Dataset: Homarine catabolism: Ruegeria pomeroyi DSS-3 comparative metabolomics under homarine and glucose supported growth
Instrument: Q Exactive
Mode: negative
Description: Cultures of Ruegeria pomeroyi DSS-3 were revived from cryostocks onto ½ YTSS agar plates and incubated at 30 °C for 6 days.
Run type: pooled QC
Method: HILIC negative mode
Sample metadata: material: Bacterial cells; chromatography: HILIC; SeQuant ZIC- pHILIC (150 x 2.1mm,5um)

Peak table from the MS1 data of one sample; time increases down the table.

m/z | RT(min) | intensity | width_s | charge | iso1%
174.066 | 4.60 | 3.4e4 | 25 | - | -
161.046 | 4.61 | 6.5e4 | 12 | - | -
174.954 | 4.61 | 5.6e4 | 50 | - | -
191.093 | 4.61 | 4.3e4 | 13 | - | -
105.935 | 4.61 | 4.2e4 | 19 | - | -
99.925 | 4.61 | 3.3e4 | 13 | - | -
339.200 | 4.61 | 3.3e4 | 23 | - | -
141.020 | 4.61 | 3.1e4 | 15 | - | -
261.096 | 4.64 | 1.1e5 | 31 | - | -
191.057 | 4.64 | 3.4e4 | 14 | - | -
294.179 | 4.68 | 3.6e4 | 20 | - | -
175.062 | 4.69 | 1.1e5 | 14 | - | -
158.071 | 4.69 | 4.6e4 | 25 | - | -
258.921 | 4.69 | 4.6e4 | 9 | - | -
164.082 | 4.69 | 4.6e4 | 28 | - | -
135.970 | 4.69 | 4.5e4 | 9 | - | -
207.066 | 4.69 | 4.1e4 | 10 | - | -
337.331 | 4.69 | 3.3e4 | 8 | - | -
108.038 | 4.71 | 4.6e4 | 49 | - | -
151.062 | 4.71 | 3.9e4 | 23 | - | -
203.093 | 4.71 | 3.8e4 | 11 | - | -
213.073 | 4.74 | 9.8e4 | 17 | - | -
266.089 | 4.77 | 7.0e4 | 22 | - | -
77.968 | 4.77 | 5.7e4 | 14 | - | -
122.035 | 4.80 | 9.5e4 | 7 | - | -
214.080 | 4.80 | 9.5e4 | 137 | - | -
129.018 | 4.80 | 3.5e4 | 32 | - | -
216.088 | 4.80 | 3.3e4 | 23 | - | -
82.960 | 4.82 | 4.2e4 | 9 | - | -
110.043 | 4.82 | 3.4e4 | 23 | - | -
126.904 | 4.83 | 1.0e5 | 12 | - | -
121.003 | 4.83 | 3.3e4 | 14 | - | -
200.094 | 4.85 | 5.6e4 | 10 | - | -
89.013 | 4.85 | 5.5e4 | 36 | - | -
74.993 | 4.85 | 4.6e4 | 8 | - | -
160.051 | 4.85 | 4.4e4 | 15 | - | -
257.239 | 4.85 | 3.2e4 | 11 | - | -
281.249 | 4.87 | 8.1e4 | 57 | - | -
355.187 | 4.87 | 4.8e4 | 30 | - | -
165.077 | 4.88 | 7.2e4 | 13 | - | -
248.080 | 4.88 | 5.5e4 | 19 | - | -
185.082 | 4.88 | 5.1e4 | 17 | - | -
174.078 | 4.88 | 4.6e4 | 20 | - | -
129.055 | 4.88 | 4.3e4 | 60 | - | -
140.045 | 4.88 | 4.1e4 | 8 | - | -
160.062 | 4.88 | 4.0e4 | 26 | - | -
191.093 | 4.88 | 3.9e4 | 17 | - | -
92.032 | 4.88 | 3.1e4 | 10 | - | -
283.637 | 4.88 | 3.0e4 | 76 | - | -
227.338 | 4.90 | 5.8e4 | 45 | - | -
257.935 | 4.90 | 4.3e4 | 16 | - | -
165.019 | 4.90 | 3.5e4 | 32 | - | -
108.995 | 4.90 | 3.2e4 | 29 | - | -
66.008 | 4.91 | 1.6e5 | 8 | - | -
122.035 | 4.91 | 1.3e5 | 13 | - | -
108.019 | 4.91 | 1.2e5 | 11 | - | -
198.078 | 4.91 | 9.6e4 | 8 | - | -
177.077 | 4.91 | 9.3e4 | 8 | - | -
76.987 | 4.91 | 7.8e4 | 19 | - | -
135.030 | 4.91 | 5.4e4 | 19 | - | -
273.076 | 4.91 | 5.4e4 | 19 | - | -
107.037 | 4.91 | 5.2e4 | 42 | - | -
123.066 | 4.91 | 5.1e4 | 8 | - | -
148.062 | 4.91 | 4.8e4 | 8 | - | -
61.026 | 4.91 | 4.3e4 | 23 | - | -
150.030 | 4.91 | 3.6e4 | 48 | - | -
94.029 | 4.91 | 3.3e4 | 23 | - | -
204.089 | 4.91 | 3.1e4 | 13 | - | -
171.102 | 4.93 | 4.4e4 | 52 | - | -
235.953 | 4.94 | 1.6e5 | 26 | - | -
209.948 | 4.94 | 1.4e5 | 9 | - | -
63.991 | 4.94 | 1.1e5 | 16 | - | -
329.085 | 4.96 | 9.2e4 | 17 | - | -
137.046 | 4.96 | 4.8e4 | 12 | - | -
120.019 | 4.96 | 3.5e4 | 19 | - | -
61.017 | 4.97 | 8.7e4 | 6 | - | -
313.931 | 4.99 | 9.8e4 | 21 | - | -
147.962 | 5.01 | 1.4e5 | 15 | - | -
132.019 | 5.01 | 4.1e4 | 69 | - | -
118.004 | 5.01 | 3.5e4 | 31 | - | -
96.976 | 5.02 | 2.1e5 | 219 | - | -
206.163 | 5.04 | 4.4e4 | 37 | - | -
135.030 | 5.04 | 3.3e4 | 15 | - | -
135.097 | 5.05 | 4.4e4 | 26 | - | -
87.019 | 5.05 | 3.2e4 | 11 | - | -
285.271 | 5.05 | 3.2e4 | 49 | - | -
61.017 | 5.07 | 4.2e4 | 8 | - | -
178.080 | 5.09 | 5.9e4 | 32 | - | -
474.286 | 5.10 | 4.8e4 | 19 | - | -
294.179 | 5.10 | 4.1e4 | 10 | - | -
65.997 | 5.12 | 2.3e5 | 17 | - | -
96.055 | 5.12 | 9.6e4 | 4 | - | -
67.029 | 5.12 | 6.8e4 | 6 | - | -
236.124 | 5.12 | 4.5e4 | 14 | - | -
115.050 | 5.12 | 3.9e4 | 10 | - | -
90.970 | 5.16 | 3.4e4 | 25 | - | -
114.935 | 5.16 | 2.9e4 | 14 | - | -
166.957 | 5.18 | 3.1e4 | 46 | - | -
228.931 | 5.21 | 3.5e4 | 30 | - | -
171.138 | 5.23 | 6.7e4 | 28 | - | -
221.154 | 5.26 | 1.0e5 | 136 | - | -
188.939 | 5.26 | 4.8e4 | 30 | - | -
126.904 | 5.26 | 3.4e4 | 9 | - | -
180.093 | 5.28 | 1.2e5 | 28 | - | -
164.065 | 5.28 | 1.2e5 | 28 | - | -
61.015 | 5.28 | 7.8e4 | 24 | - | -
61.003 | 5.28 | 6.7e4 | 19 | - | -
195.905 | 5.28 | 5.4e4 | 24 | - | -
339.200 | 5.28 | 3.6e4 | 8 | - | -
204.913 | 5.28 | 3.5e4 | 16 | - | -
336.899 | 5.28 | 3.3e4 | 28 | - | -
194.905 | 5.29 | 2.1e5 | 183 | - | -
76.011 | 5.29 | 5.1e4 | 121 | - | -
133.040 | 5.29 | 4.6e4 | 21 | - | -
272.883 | 5.31 | 4.0e4 | 40 | - | -
99.925 | 5.31 | 3.1e4 | 18 | - | -
228.088 | 5.31 | 2.9e4 | 9 | - | -
114.933 | 5.32 | 4.2e4 | 66 | - | -
158.071 | 5.34 | 3.0e4 | 11 | - | -
85.039 | 5.34 | 3.0e4 | 14 | - | -
250.036 | 5.34 | 3.0e4 | 11 | - | -
110.035 | 5.40 | 2.3e5 | 11 | - | -
131.035 | 5.40 | 2.1e5 | 4 | - | -
118.040 | 5.40 | 2.0e5 | 12 | - | -
66.008 | 5.40 | 1.9e5 | 6 | - | -
124.050 | 5.40 | 1.9e5 | 9 | - | -
122.035 | 5.40 | 1.8e5 | 10 | - | -
107.024 | 5.40 | 1.8e5 | 5 | - | -
159.067 | 5.40 | 1.8e5 | 17 | - | -
95.024 | 5.40 | 1.8e5 | 6 | - | -
111.055 | 5.40 | 1.7e5 | 10 | - | -
99.019 | 5.40 | 1.6e5 | 11 | - | -
108.019 | 5.40 | 1.3e5 | 5 | - | -
162.066 | 5.40 | 1.3e5 | 4 | - | -
134.071 | 5.40 | 1.2e5 | 11 | - | -
98.023 | 5.40 | 1.2e5 | 49 | - | -
114.018 | 5.40 | 1.1e5 | 5 | - | -
149.046 | 5.40 | 1.1e5 | 11 | - | -
93.008 | 5.40 | 9.4e4 | 7 | - | -
125.034 | 5.40 | 9.0e4 | 11 | - | -
84.019 | 5.40 | 6.9e4 | 7 | - | -
138.030 | 5.40 | 6.4e4 | 7 | - | -
116.034 | 5.40 | 5.6e4 | 10 | - | -
146.035 | 5.40 | 5.5e4 | 25 | - | -
119.024 | 5.40 | 5.3e4 | 25 | - | -
104.024 | 5.40 | 5.0e4 | 13 | - | -
135.030 | 5.40 | 4.4e4 | 6 | - | -
216.089 | 5.40 | 4.2e4 | 13 | - | -
140.045 | 5.40 | 4.0e4 | 30 | - | -
151.062 | 5.40 | 3.9e4 | 14 | - | -
139.050 | 5.40 | 3.5e4 | 6 | - | -
129.055 | 5.40 | 3.4e4 | 26 | - | -
174.066 | 5.40 | 3.0e4 | 9 | - | -
129.060 | 5.40 | 3.0e4 | 26 | - | -
61.026 | 5.42 | 4.0e4 | 55 | - | -
200.094 | 5.44 | 4.6e4 | 32 | - | -
310.902 | 5.44 | 3.5e4 | 34 | - | -
162.959 | 5.45 | 4.6e4 | 51 | - | -
121.003 | 5.45 | 4.0e4 | 13 | - | -
235.133 | 5.45 | 3.0e4 | 11 | - | -
82.960 | 5.45 | 3.0e4 | 6 | - | -
105.935 | 5.47 | 3.0e4 | 8 | - | -
104.042 | 5.48 | 4.4e4 | 47 | - | -
174.078 | 5.51 | 4.7e4 | 19 | - | -
157.011 | 5.51 | 3.0e4 | 9 | - | -
80.916 | 5.53 | 4.4e4 | 29 | - | -
234.932 | 5.53 | 3.6e4 | 32 | - | -
204.088 | 5.55 | 4.7e4 | 10 | - | -
89.013 | 5.55 | 4.4e4 | 26 | - | -
216.089 | 5.56 | 4.5e4 | 26 | - | -
183.067 | 5.56 | 4.2e4 | 41 | - | -
87.019 | 5.56 | 3.2e4 | 21 | - | -
146.024 | 5.58 | 4.1e4 | 94 | - | -
126.904 | 5.59 | 3.6e4 | 12 | - | -
241.217 | 5.59 | 3.3e4 | 31 | - | -
204.913 | 5.59 | 3.3e4 | 20 | - | -
78.918 | 5.59 | 2.9e4 | 18 | - | -
339.200 | 5.61 | 4.1e4 | 52 | - | -
82.960 | 5.62 | 3.0e4 | 8 | - | -
139.975 | 5.62 | 2.9e4 | 10 | - | -
110.043 | 5.66 | 4.2e4 | 18 | - | -
108.995 | 5.66 | 3.4e4 | 26 | - | -
214.081 | 5.67 | 7.0e4 | 12 | - | -
227.329 | 5.67 | 4.7e4 | 90 | - | -
234.932 | 5.67 | 3.3e4 | 10 | - | -
69.008 | 5.69 | 9.3e4 | 13 | - | -
76.987 | 5.69 | 6.1e4 | 23 | - | -
138.030 | 5.69 | 5.4e4 | 4 | - | -
140.046 | 5.69 | 5.1e4 | 8 | - | -
135.055 | 5.69 | 3.8e4 | 20 | - | -
158.071 | 5.69 | 3.7e4 | 16 | - | -
108.038 | 5.69 | 3.4e4 | 7 | - | -
94.029 | 5.69 | 3.0e4 | 10 | - | -
141.000 | 5.70 | 6.0e4 | 42 | - | -
277.144 | 5.72 | 3.6e4 | 23 | - | -
200.094 | 5.73 | 5.1e4 | 10 | - | -
133.059 | 5.73 | 4.1e4 | 44 | - | -
243.100 | 5.73 | 3.5e4 | 11 | - | -
236.124 | 5.73 | 3.3e4 | 62 | - | -
107.037 | 5.73 | 3.2e4 | 4 | - | -
